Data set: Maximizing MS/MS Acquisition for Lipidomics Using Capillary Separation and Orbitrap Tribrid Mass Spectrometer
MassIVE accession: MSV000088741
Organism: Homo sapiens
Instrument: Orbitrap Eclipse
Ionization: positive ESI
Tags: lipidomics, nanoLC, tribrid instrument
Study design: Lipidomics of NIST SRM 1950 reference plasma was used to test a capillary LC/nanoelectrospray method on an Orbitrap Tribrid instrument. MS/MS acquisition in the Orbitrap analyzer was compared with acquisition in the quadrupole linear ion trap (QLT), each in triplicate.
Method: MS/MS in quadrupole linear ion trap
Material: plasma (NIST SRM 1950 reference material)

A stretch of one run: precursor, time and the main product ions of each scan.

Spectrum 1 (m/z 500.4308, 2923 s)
56.916 3
59.024 7
74.013 100
88.114 4
101.969 24
117.070 6
175.149 5
203.019 3
374.693 3
402.896 7
458.317 3
482.342 5

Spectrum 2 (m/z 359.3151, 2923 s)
54.954 10
57.011 8
70.980 6
73.006 4
81.018 5
83.075 4
91.048 5
95.084 6
96.998 6
98.920 100
100.051 41
109.095 5
111.144 2
120.978 3
123.043 3
149.025 3
177.029 6
207.256 3
226.168 4
269.182 5
270.094 16
341.214 9

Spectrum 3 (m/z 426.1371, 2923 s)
59.022 3
71.022 4
73.883 4
85.965 3
88.079 8
101.002 21
102.049 7
155.133 3
202.172 3
228.797 8
229.141 14
270.871 12
271.245 8
340.202 3
349.053 8
355.726 100
356.753 4
357.769 3
370.012 10
376.761 3
383.731 33
409.050 4

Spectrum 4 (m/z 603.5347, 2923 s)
66.919 37
69.054 50
81.047 68
83.115 51
85.083 20
93.131 18
95.009 100
97.121 65
102.134 25
108.988 64
111.083 29
121.125 42
135.040 37
137.100 14
149.196 16
247.305 29
263.135 16
265.181 35
400.732 23
413.822 20
454.864 12
455.853 20

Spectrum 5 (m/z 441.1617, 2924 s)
87.947 3
99.013 100
123.078 3
159.011 3
181.087 2
218.913 3
352.024 36
354.752 2
356.803 16
370.714 9
381.320 3
385.056 2
398.867 2

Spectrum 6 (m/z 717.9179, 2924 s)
356.771 32
384.914 23
386.913 32
401.487 25
427.672 36
428.809 63
443.195 21
443.712 24
470.856 74
484.761 19
485.853 39
495.798 38
498.830 29
512.916 100
516.934 26
523.884 94
537.974 21
551.778 19
565.980 45
580.888 63
594.097 23
607.952 32

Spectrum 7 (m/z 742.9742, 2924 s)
184.116 10
355.964 8
382.879 10
383.734 14
411.913 21
426.872 19
453.789 48
467.808 7
468.872 20
482.870 7
495.706 33
496.072 13
509.746 12
510.786 35
511.197 19
513.881 12
537.468 7
537.909 100
577.739 19
578.164 7
619.939 60
620.395 9

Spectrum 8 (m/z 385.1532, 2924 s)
73.063 20
73.926 8
74.921 9
91.026 28
99.075 9
149.109 28
167.050 16
168.951 9
221.170 24
221.967 8
222.997 31
225.095 49
226.010 33
227.058 100
228.962 15
239.082 39
241.087 27
246.054 11
296.942 9
299.019 15
301.009 22
358.652 31

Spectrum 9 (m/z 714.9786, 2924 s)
355.935 30
383.734 98
397.783 17
398.788 21
399.745 24
425.814 65
440.812 26
467.561 43
467.889 56
482.779 46
509.856 100
510.273 17
513.896 54
520.926 36
541.878 45
562.873 19
563.837 24
577.812 38
578.184 27
590.907 21
604.665 17
605.047 32

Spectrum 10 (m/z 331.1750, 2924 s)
55.003 4
57.004 13
69.079 6
71.041 11
83.011 7
91.104 10
95.023 5
97.088 8
98.958 100
101.104 4
107.855 5
109.047 10
121.156 4
149.077 10
175.025 4
177.017 6
223.077 5
223.989 4
229.006 24
257.134 3
270.999 31
313.194 5

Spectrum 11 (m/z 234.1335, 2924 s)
56.979 100
80.983 5
95.084 4
101.012 5
110.960 2
118.060 4
118.983 2
123.078 10
133.168 3
147.056 3
156.064 2
159.046 4
161.121 4
163.010 3
175.027 5
179.201 100
179.844 3
207.094 5
217.147 9
218.006 2
219.038 3
220.196 2

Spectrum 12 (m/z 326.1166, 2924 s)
56.967 12
58.981 37
70.986 9
85.093 7
88.090 13
95.011 5
102.098 7
115.114 3
117.013 8
120.991 14
121.931 2
147.131 2
165.139 3
175.132 6
183.018 12
209.979 3
217.206 3
241.192 3
242.016 100
253.281 3
283.940 7
309.344 5

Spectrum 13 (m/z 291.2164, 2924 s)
56.936 48
68.906 19
89.053 9
95.065 17
97.001 14
105.068 22
109.069 28
121.016 100
122.974 40
133.158 9
149.136 12
151.061 15
161.130 9
174.861 10
179.127 12
197.098 50
207.115 10
217.135 9
231.029 9
232.905 9
233.281 9
245.253 12

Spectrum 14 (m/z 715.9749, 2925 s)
385.433 24
385.909 38
400.129 18
400.695 22
427.681 81
441.767 20
442.749 30
469.786 53
483.919 16
484.839 20
510.807 16
511.992 100
515.562 17
515.955 34
522.491 19
522.915 38
532.818 20
543.933 46
564.961 20
579.957 56
592.878 18
607.060 54

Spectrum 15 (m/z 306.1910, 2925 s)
54.938 16
56.986 10
69.978 4
70.974 13
73.062 27
84.980 6
88.054 93
98.981 100
112.996 20
121.104 7
137.148 7
171.141 7
182.008 6
218.136 5
226.879 6
246.161 13
252.876 5
260.071 10
264.150 9
270.304 5
271.332 6
288.132 9

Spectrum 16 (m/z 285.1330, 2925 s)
54.900 36
56.973 69
84.998 26
88.053 70
89.052 20
95.055 14
99.020 83
109.066 21
116.985 17
123.106 19
124.950 18
142.095 83
143.154 56
143.972 100
145.105 15
154.986 14
160.942 43
183.218 18
225.170 24
243.116 15
267.052 42
268.922 83

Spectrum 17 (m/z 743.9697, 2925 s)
184.074 12
356.716 6
384.743 9
399.683 11
412.780 40
427.658 20
428.975 7
453.749 7
454.804 56
469.654 29
470.040 7
470.654 7
483.819 9
484.843 9
496.825 34
511.855 75
525.762 9
538.991 100
561.736 7
620.025 6
620.833 93
702.193 7

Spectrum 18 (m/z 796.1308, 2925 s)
102.077 100
103.143 6
184.052 14
384.689 2
426.843 3
468.831 3
483.735 3
510.819 4
525.837 8
552.804 7
553.125 8
557.891 4
585.072 13
589.006 3

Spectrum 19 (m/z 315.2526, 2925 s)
54.913 43
57.049 45
69.020 11
81.051 29
88.097 14
91.031 58
92.076 32
93.032 15
95.036 12
97.111 27
111.093 12
121.108 44
139.088 95
149.016 42
149.947 15
151.033 14
185.104 23
186.957 11
203.147 100
225.140 12
226.024 24
226.835 12

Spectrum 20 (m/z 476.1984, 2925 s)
142.105 35
149.095 70
167.086 33
167.995 45
168.980 32
222.058 36
223.082 61
225.131 49
225.926 46
227.033 100
228.049 50
240.026 44
241.105 70
242.078 31
297.042 41
298.245 75
300.062 67
300.894 43
301.247 36
302.013 48
372.172 99
443.473 30

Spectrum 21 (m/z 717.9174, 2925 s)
88.110 74
184.033 100
356.825 51
357.844 40
359.908 34
384.690 41
401.765 30
426.919 48
427.682 31
428.688 30
429.686 41
471.904 36
496.678 58
500.005 45
513.598 34
524.830 45
538.168 34
565.871 49
566.903 31
658.919 43
659.426 31
701.704 31

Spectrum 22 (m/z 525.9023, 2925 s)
355.746 3
356.796 3
371.795 50
398.663 6
399.736 100
426.740 2
441.786 31
483.886 7

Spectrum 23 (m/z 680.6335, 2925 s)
80.990 9
271.070 10
284.692 10
312.286 22
385.369 9
403.312 10
428.690 9
430.505 10
445.880 18
446.717 9
467.517 11
473.028 22
495.250 53
514.834 42
515.522 17
551.379 100
556.898 12
557.316 8
593.596 9
607.481 91
662.440 63
663.452 21

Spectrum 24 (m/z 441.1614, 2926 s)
56.962 6
60.017 14
80.995 5
88.097 100
99.058 64
102.065 22
111.012 6
117.123 8
136.992 5
353.075 16
353.428 6
355.689 6
357.090 5
357.773 25
358.338 6
369.026 4
372.093 39
373.950 5
382.456 7
399.245 5
399.799 22
400.283 5

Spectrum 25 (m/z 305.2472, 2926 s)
54.955 6
56.898 3
69.018 46
72.895 2
88.068 8
99.011 11
108.950 3
111.055 100
113.028 21
117.037 4
135.009 2
143.075 8
148.074 2
170.983 2
199.117 8
214.941 7
262.188 2
287.079 5

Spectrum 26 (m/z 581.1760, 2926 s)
102.087 14
122.997 9
124.031 7
196.958 13
197.907 7
202.024 7
232.967 8
285.124 9
353.404 15
353.738 26
354.097 15
381.859 100
396.726 15
412.159 51
423.824 76
424.871 8
465.430 6
465.826 29
507.924 16
539.985 7
549.998 21
550.501 7

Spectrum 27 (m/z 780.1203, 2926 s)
88.104 71
102.138 21
146.902 13
184.108 100
382.855 8
424.723 8
460.260 8
465.137 11
466.798 19
481.883 9
499.842 9
509.094 8
523.886 26
546.680 8
551.012 64
555.862 7
575.633 13
582.924 36
597.522 49
597.876 7
719.859 19
721.582 29

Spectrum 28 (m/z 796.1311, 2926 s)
103.132 97
184.063 69
306.200 26
398.847 19
400.812 17
443.804 31
469.783 32
470.940 36
513.016 20
525.998 19
527.848 42
553.155 22
554.094 21
554.858 100
567.872 31
574.820 23
586.922 32
589.983 32
592.876 27
661.339 17
755.413 31
756.179 30

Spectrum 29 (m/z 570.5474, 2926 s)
66.964 22
69.010 34
71.075 46
81.015 54
83.119 34
85.044 34
88.040 12
89.121 23
95.071 100
97.108 30
102.082 11
109.070 33
121.162 19
123.150 13
133.155 35
135.054 37
137.120 29
177.141 12
225.189 87
254.229 29
272.263 40
371.170 10

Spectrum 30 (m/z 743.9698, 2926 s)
88.068 15
95.022 11
184.088 54
286.142 100
400.334 11
402.456 14
414.683 17
426.425 15
429.907 11
456.902 13
469.807 16
471.887 20
498.799 52
513.209 13
513.754 61
516.513 15
516.984 11
521.836 17
540.941 53
565.865 11
622.619 38
622.953 58

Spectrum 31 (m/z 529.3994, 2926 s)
88.095 2
102.072 100
103.055 20
104.066 17
184.065 27
511.396 5

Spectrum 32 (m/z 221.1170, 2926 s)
57.007 5
73.035 100
73.985 48
74.969 3
87.019 6
88.036 9
91.073 92
92.031 51
106.089 3
108.969 5
134.988 2
138.063 7
149.912 2
161.005 2
162.110 4
164.922 3
166.010 6
176.097 3
179.917 4
193.992 3
204.034 3
208.115 5

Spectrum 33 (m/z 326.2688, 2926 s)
57.003 30
58.922 72
69.000 8
70.992 29
74.042 9
85.059 8
86.990 7
88.061 30
89.033 7
117.083 18
121.073 22
147.126 12
164.907 9
175.142 8
183.060 18
210.074 9
224.102 7
242.044 100
252.991 7
266.174 14
284.036 6
326.264 69

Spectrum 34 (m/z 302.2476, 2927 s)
54.954 11
68.940 3
70.961 5
80.977 4
88.058 4
92.981 3
95.098 5
97.123 4
99.047 100
102.030 5
105.074 6
107.022 6
109.097 5
122.983 4
140.986 8
163.141 10
173.103 3
179.859 3
202.050 3
213.040 18
267.186 4
283.996 3

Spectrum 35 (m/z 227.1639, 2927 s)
54.935 100
56.921 4
67.031 2
68.987 4
72.991 18
83.022 50
95.076 3
97.068 3
102.014 3
107.008 3
108.050 2
109.121 3
111.114 2
121.046 4
209.095 4

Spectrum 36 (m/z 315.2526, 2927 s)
57.015 68
70.904 43
81.099 45
85.081 26
88.102 69
91.067 48
91.986 30
93.043 34
98.947 27
108.143 24
120.977 59
123.099 25
139.109 89
139.965 34
148.911 39
159.006 23
202.989 64
204.018 38
227.023 64
260.033 100
298.137 25
299.142 61

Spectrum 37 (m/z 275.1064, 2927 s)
57.001 20
66.956 8
69.082 10
81.029 9
95.093 10
98.999 7
105.112 100
107.034 13
109.063 9
119.137 10
123.115 16
133.089 10
135.107 11
151.127 10
161.008 11
165.181 7
173.002 11
187.055 9
197.069 38
217.190 8
231.170 9
257.117 29

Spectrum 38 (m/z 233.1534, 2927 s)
54.957 23
56.999 100
58.972 27
67.071 14
68.967 18
81.002 17
83.010 11
105.057 31
107.134 16
109.104 21
120.998 32
123.081 13
149.001 23
159.072 30
163.079 21
173.031 11
177.063 59
187.074 16
191.087 29
204.983 23
215.062 29
218.994 24

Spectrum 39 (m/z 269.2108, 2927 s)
56.986 5
68.996 4
70.997 3
81.028 3
82.975 4
84.982 2
97.042 3
99.090 100
213.202 3

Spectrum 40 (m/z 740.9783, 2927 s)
70.916 14
102.064 28
102.922 13
184.082 100
184.864 24
186.071 26
298.956 17
381.909 29
409.840 12
425.994 18
451.861 19
467.371 44
493.900 33
508.927 53
509.654 31
535.916 86
551.836 16
575.950 15
617.028 16
617.778 36
618.159 31
723.021 19

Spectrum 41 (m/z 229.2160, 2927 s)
54.961 21
55.990 4
56.951 9
67.055 6
69.019 26
72.955 7
81.092 5
83.045 10
85.031 3
88.048 12
95.076 9
97.049 5
100.120 100
101.111 3
104.928 6
108.062 8
114.140 19
115.034 12
141.123 4
151.043 15
183.058 4
211.050 7

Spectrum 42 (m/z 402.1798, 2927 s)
72.966 20
90.994 13
98.983 66
99.956 22
148.994 27
150.013 18
166.935 28
167.935 12
171.109 13
221.108 39
222.088 57
225.052 86
226.030 99
227.015 15
228.048 10
239.100 58
240.077 72
295.096 27
296.108 100
299.994 54
313.878 12
314.264 16

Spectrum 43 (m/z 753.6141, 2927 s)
86.070 4
184.143 100
185.070 32
186.058 12
570.704 4

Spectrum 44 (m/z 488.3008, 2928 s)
60.058 4
74.033 100
88.022 18
89.071 5
102.039 6
102.923 4
109.013 4
119.039 28
202.109 4
256.180 6
300.147 4
327.072 13
327.397 5
341.354 5
348.145 5
350.970 5
359.326 4
427.270 4
435.372 4
452.847 4
453.404 9
471.292 4

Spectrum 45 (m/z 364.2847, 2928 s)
56.939 12
57.999 3
60.016 3
67.028 2
88.063 100
97.076 2
102.094 39
103.122 17
119.112 2
130.932 2
149.053 20
150.012 13
150.961 3
231.932 2
252.057 3
276.215 5
304.123 3
311.172 3
322.363 3
337.826 2
346.054 3
347.166 3

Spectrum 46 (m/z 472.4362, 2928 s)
74.008 8
88.085 39
88.996 10
102.139 100
120.974 6
147.135 9
169.988 5
231.170 15
301.248 7
309.331 6
325.841 8
340.137 7
356.441 17
356.790 12
358.851 7
384.800 6
388.752 13
398.043 6
412.139 6
416.721 8
426.114 5
430.774 6

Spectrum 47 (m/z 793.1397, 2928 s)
135.966 28
315.381 62
400.677 30
423.803 33
426.128 32
427.864 30
471.777 36
512.464 30
522.470 27
522.889 32
540.875 29
549.001 46
549.919 100
551.528 28
582.245 31
614.612 35
654.915 30
682.979 50
699.963 36
734.604 29
776.169 49
776.853 36

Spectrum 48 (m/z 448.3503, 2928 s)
56.926 15
71.048 27
72.940 13
74.023 10
85.007 12
87.975 9
98.994 10
102.126 18
105.115 6
149.056 100
149.968 59
166.970 11
171.080 6
199.111 6
225.190 7
342.047 11
359.193 9
360.107 28
360.800 12
361.143 22
361.943 45
420.357 6

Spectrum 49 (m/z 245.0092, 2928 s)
54.917 94
57.056 70
69.077 20
81.002 29
83.035 85
84.075 58
95.000 22
99.036 100
105.039 20
109.074 20
111.011 30
118.976 98
123.102 32
133.029 27
145.025 41
147.056 40
160.838 75
163.040 80
175.101 32
183.028 37
184.948 24
226.893 35

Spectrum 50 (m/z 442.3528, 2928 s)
56.906 7
58.974 22
60.016 12
71.931 5
88.027 100
99.072 36
100.034 12
102.061 21
103.055 5
114.995 7
175.016 7
201.855 5
284.824 7
348.143 4
353.040 5
357.052 6
360.104 5
371.973 5
373.001 14
382.368 10
400.846 8
429.052 8

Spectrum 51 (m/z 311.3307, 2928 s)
57.017 5
68.997 4
71.047 3
72.981 9
83.015 4
85.071 6
91.078 27
95.060 3
97.048 4
102.095 3
105.087 3
109.078 3
123.013 3
221.095 75
224.970 40
227.006 11
238.090 3
239.011 100

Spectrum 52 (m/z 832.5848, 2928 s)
83.042 7
86.066 11
91.021 15
95.029 6
147.009 19
183.980 100
221.070 9
239.057 6
299.060 37
343.007 7
355.179 36
358.843 17
428.984 13
503.285 6
535.380 7
548.727 9
649.441 69
649.804 23
724.014 6
772.422 6
773.474 52
773.918 17

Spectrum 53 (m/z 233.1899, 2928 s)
55.023 28
56.994 100
59.023 40
81.003 21
95.096 38
105.017 37
119.140 20
120.995 37
123.147 24
130.961 19
133.069 33
135.088 20
149.080 16
158.834 17
173.104 36
175.074 24
177.079 38
178.145 40
187.202 20
190.999 27
205.165 25
215.094 63

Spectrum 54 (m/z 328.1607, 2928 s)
57.034 6
70.951 2
73.002 8
82.942 3
91.062 9
95.090 3
98.933 12
221.021 73
223.117 2
225.060 42
227.073 3
229.206 3
234.233 6
238.292 4
239.051 100
240.929 3
242.782 2
251.927 3
310.230 3

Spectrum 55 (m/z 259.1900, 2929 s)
55.028 55
56.898 51
71.039 30
83.079 28
94.924 46
99.120 54
101.111 59
108.971 50
110.995 54
121.023 27
123.062 100
129.094 55
132.960 33
135.156 52
147.105 54
149.022 29
161.070 32
174.818 34
175.148 47
177.102 26
217.264 47
241.017 25

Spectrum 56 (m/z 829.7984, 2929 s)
71.101 3
81.045 4
95.127 3
135.095 2
183.979 26
225.160 5
272.231 5
341.139 3
346.173 3
523.120 3
523.552 32
570.132 5
570.525 100
571.178 3
646.476 7

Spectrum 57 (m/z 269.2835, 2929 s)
54.934 29
56.985 17
69.076 14
71.056 8
81.083 6
83.102 11
92.995 3
95.120 4
97.019 11
99.067 100
107.030 3
109.037 6
111.092 3
123.087 5
125.069 8
133.080 3
135.049 3
152.981 5
184.979 3
194.985 3
213.024 5
251.110 4

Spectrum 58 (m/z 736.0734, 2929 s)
74.104 16
88.054 18
102.078 100
383.941 5
398.788 5
402.816 6
441.949 5
467.789 10
468.168 5
482.822 4
509.957 12
510.940 8
512.955 5
524.980 14
538.949 6
541.973 5
551.916 10
552.254 5
552.969 4
566.407 4
607.648 5
621.184 10

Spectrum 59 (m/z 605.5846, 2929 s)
66.882 19
69.018 14
71.027 28
81.095 35
95.052 45
109.036 27
121.078 7
151.029 7
163.169 7
215.016 8
247.157 9
265.222 21
267.203 10
299.238 76
300.097 6
321.211 6
339.289 6
346.310 100
402.861 6
457.681 14
471.446 6
570.612 73

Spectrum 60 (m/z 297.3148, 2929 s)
54.938 17
57.028 27
69.026 12
71.055 14
72.996 19
81.032 11
83.086 9
84.961 7
90.944 25
92.094 6
92.957 10
95.097 5
97.136 8
121.139 6
122.998 5
225.020 30
226.056 17
226.996 100
229.012 16
279.178 5
281.140 5
282.965 16
